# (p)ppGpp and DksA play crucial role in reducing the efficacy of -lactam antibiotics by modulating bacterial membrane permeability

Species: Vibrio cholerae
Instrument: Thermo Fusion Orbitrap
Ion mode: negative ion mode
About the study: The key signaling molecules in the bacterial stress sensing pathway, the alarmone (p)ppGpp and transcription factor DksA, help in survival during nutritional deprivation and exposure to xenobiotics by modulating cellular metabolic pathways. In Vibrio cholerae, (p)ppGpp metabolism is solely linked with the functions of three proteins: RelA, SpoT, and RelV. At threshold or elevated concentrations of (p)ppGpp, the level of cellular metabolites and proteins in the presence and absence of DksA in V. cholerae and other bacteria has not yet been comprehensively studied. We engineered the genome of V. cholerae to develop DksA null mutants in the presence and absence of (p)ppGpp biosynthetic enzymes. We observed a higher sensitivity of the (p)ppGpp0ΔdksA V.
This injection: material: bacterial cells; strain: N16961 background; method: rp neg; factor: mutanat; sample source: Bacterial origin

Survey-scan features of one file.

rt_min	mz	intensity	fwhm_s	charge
3.68	226.966	1.5e4	78	-
3.68	298.070	1.3e4	11	-
3.68	333.938	1.3e4	64	-
3.68	317.099	1.2e4	9	-
3.68	384.936	1.0e4	58	-
3.68	92.928	5.9e3	53	-
3.68	258.819	5.9e3	51	-
3.68	304.914	4.2e3	18	-
3.68	462.879	3.4e3	19	-
3.68	164.035	3.2e3	41	-
3.68	617.226	2.9e3	32	-
3.68	128.878	2.8e3	14	-
3.68	620.054	2.4e3	16	-
3.71	238.932	1.2e4	60	-
3.71	327.859	5.5e3	78	-
3.71	324.943	4.5e3	16	-
3.71	556.816	4.3e3	30	-
3.71	456.879	4.1e3	65	-
3.71	384.862	4.0e3	35	-
3.71	220.845	4.0e3	28	-
3.71	393.850	4.0e3	18	-
3.71	216.937	3.5e3	19	-
3.71	156.030	2.9e3	14	-
3.74	259.816	2.5e4	78	-
3.74	535.618	2.2e4	14	-
3.74	164.836	2.1e4	39	-
3.74	91.014	1.7e4	21	-
3.74	376.067	1.6e4	7	-
3.74	185.866	7.8e3	67	-
3.74	401.926	6.5e3	35	-
3.74	282.841	5.3e3	16	-
3.74	158.847	5.2e3	51	-
3.74	117.936	3.9e3	19	-
3.74	248.887	3.7e3	16	-
3.74	520.910	3.2e3	11	-
3.74	172.832	3.2e3	14	-
3.74	325.906	3.2e3	34	-
3.74	125.024	3.0e3	14	-
3.77	115.921	3.6e4	69	-
3.77	242.944	3.5e4	103	-
3.77	115.040	3.3e4	18	-
3.77	127.040	2.2e4	7	-
3.77	387.189	1.7e4	7	-
3.77	170.833	1.4e4	18	-
3.77	191.855	9.8e3	71	-
3.77	168.836	9.3e3	28	-
3.77	159.879	7.3e3	12	-
3.77	163.040	6.7e3	12	-
3.77	159.103	5.9e3	62	-
3.77	172.830	5.8e3	44	-
3.77	211.918	4.6e3	18	-
3.77	111.009	4.4e3	81	-
3.77	174.002	4.3e3	39	-
3.77	303.896	4.1e3	9	-
3.77	443.831	3.6e3	12	-
3.77	166.833	2.6e3	19	-
3.80	689.088	2.4e4	25	1
3.80	316.948	2.2e4	78	-
3.80	394.891	1.1e4	78	-
3.80	294.954	6.5e3	76	-
3.80	90.774	5.4e3	28	-
3.80	193.035	5.3e3	168	-
3.80	181.917	4.9e3	80	-
3.80	173.118	4.7e3	106	-
3.80	711.070	4.7e3	12	-
3.80	257.919	3.7e3	19	-
3.80	161.876	3.7e3	73	-
3.80	174.829	2.7e3	37	-
3.83	525.629	3.3e4	14	-
3.83	551.082	1.4e4	14	2
3.83	265.951	1.3e4	60	-
3.83	136.863	1.0e4	27	-
3.83	208.937	7.3e3	14	-
3.83	749.133	7.1e3	21	-
3.83	177.957	6.7e3	21	-
3.83	243.956	6.0e3	73	-
3.83	238.109	6.0e3	21	-
3.83	323.909	6.0e3	9	-
3.83	343.894	5.8e3	78	-
3.83	179.035	4.7e3	34	-
3.83	170.944	4.7e3	57	-
3.86	91.235	5.9e3	46	-
3.86	178.087	5.0e3	18	-
3.89	327.029	2.1e4	9	-
3.89	182.046	1.8e4	7	-
3.89	471.036	1.5e4	11	-
3.89	366.999	1.3e4	7	-
3.89	420.039	1.3e4	9	-
3.89	357.105	8.6e3	7	-
3.92	351.035	2.4e4	9	-
3.95	602.157	3.7e4	7	-
3.95	608.124	1.4e4	7	-
3.95	593.157	8.1e3	12	-
3.95	68.996	6.5e3	11	-
3.97	640.135	2.7e4	7	-
3.97	412.043	2.5e4	7	-
3.97	259.046	2.0e4	7	-
3.97	366.046	1.8e4	5	-
3.97	376.067	1.8e4	7	-
3.97	91.014	1.4e4	11	-
3.97	342.040	1.3e4	7	-
3.97	351.068	8.5e3	14	-
3.97	443.997	7.1e3	7	-
4.00	655.118	2.6e4	5	-
4.00	90.993	1.5e4	25	-
4.00	141.019	3.5e3	53	-
4.03	131.035	3.6e4	9	-
4.03	225.897	3.4e4	149	-
4.03	878.176	2.0e4	14	1
4.03	179.936	1.5e4	51	-
4.03	197.902	1.4e4	41	-
4.03	277.877	9.0e3	50	-
4.03	292.909	6.1e3	89	-
4.03	365.884	4.9e3	16	-
4.03	153.900	4.1e3	21	-
4.03	115.015	3.1e3	16	-
4.06	252.916	2.8e4	92	-
4.06	209.834	1.4e4	19	-
4.06	900.157	1.0e4	14	-
4.06	465.040	9.6e3	12	-
4.06	143.935	9.5e3	81	-
4.06	307.856	8.8e3	48	-
4.06	231.871	8.7e3	135	-
4.06	424.818	7.5e3	23	-
4.06	123.946	5.8e3	108	-
4.06	514.894	5.2e3	14	-
4.06	169.834	4.9e3	11	-
4.06	320.904	4.9e3	58	-
4.06	199.899	4.7e3	18	-
4.06	282.841	4.6e3	21	-
4.06	242.888	4.5e3	60	-
4.06	460.856	4.2e3	21	-
4.09	466.087	3.4e4	7	-
4.09	116.035	3.1e4	88	-
4.09	203.056	2.4e4	7	-
4.09	353.896	1.2e4	172	-
4.09	216.051	1.2e4	16	-
4.09	224.921	1.1e4	25	-
4.09	127.870	1.0e4	21	-
4.09	279.857	8.8e3	152	-
4.09	114.990	7.4e3	106	-
4.09	253.827	6.5e3	41	-
4.09	324.881	5.6e3	18	-
4.09	297.901	4.2e3	16	-
4.09	196.944	4.0e3	14	-
4.09	228.963	3.7e3	14	-
4.12	231.045	2.9e4	5	-
4.12	267.848	2.8e4	28	-
4.12	303.914	2.4e4	144	-
4.12	735.306	2.3e4	7	-
4.12	335.891	2.0e4	27	-
4.12	312.095	1.6e4	9	-
4.12	375.878	1.4e4	23	-
4.12	163.941	1.1e4	53	-
4.12	232.932	1.0e4	149	-
4.12	420.841	6.8e3	39	-
4.12	416.847	5.3e3	156	-
4.12	148.939	4.4e3	7	-
4.12	137.899	4.3e3	19	-
4.12	122.894	4.1e3	19	-
4.12	261.851	3.8e3	9	-
4.12	370.886	3.8e3	16	-
4.12	240.903	3.2e3	16	-
4.15	603.661	2.6e4	19	2
4.15	229.874	2.3e4	136	-
4.15	662.217	2.1e4	12	-
4.15	258.916	2.0e4	367	-
4.15	228.960	1.9e4	136	-
4.15	150.983	1.4e4	131	-
4.15	90.995	1.0e4	23	-
4.15	136.863	9.0e3	37	-
4.15	502.632	7.8e3	11	-
4.15	119.907	6.0e3	21	-
4.15	207.976	5.5e3	121	-
4.15	217.850	4.7e3	21	-
4.15	179.035	4.4e3	16	-
4.15	456.879	4.4e3	11	-
4.15	319.828	3.6e3	16	-
4.15	189.871	3.6e3	18	-
4.15	249.964	3.0e3	12	-
4.15	379.931	3.0e3	12	-
4.18	205.840	2.8e4	21	-
4.18	217.866	2.7e4	23	-
4.18	207.837	2.7e4	21	-
4.18	332.147	1.8e4	7	-
4.18	195.811	1.7e4	25	-
4.18	197.808	1.7e4	44	-
4.18	134.866	1.3e4	177	-
4.18	197.890	1.2e4	27	-
4.18	209.919	8.1e3	71	-
4.18	421.884	7.1e3	23	-
4.18	126.881	6.1e3	112	-
4.18	219.863	5.2e3	16	-
4.18	396.891	4.9e3	14	-
4.18	85.029	4.3e3	28	-
4.18	199.887	4.3e3	19	-
4.18	134.988	4.1e3	9	-
4.18	316.875	4.1e3	19	-
4.18	95.025	3.4e3	18	-
4.18	112.004	2.9e3	16	-
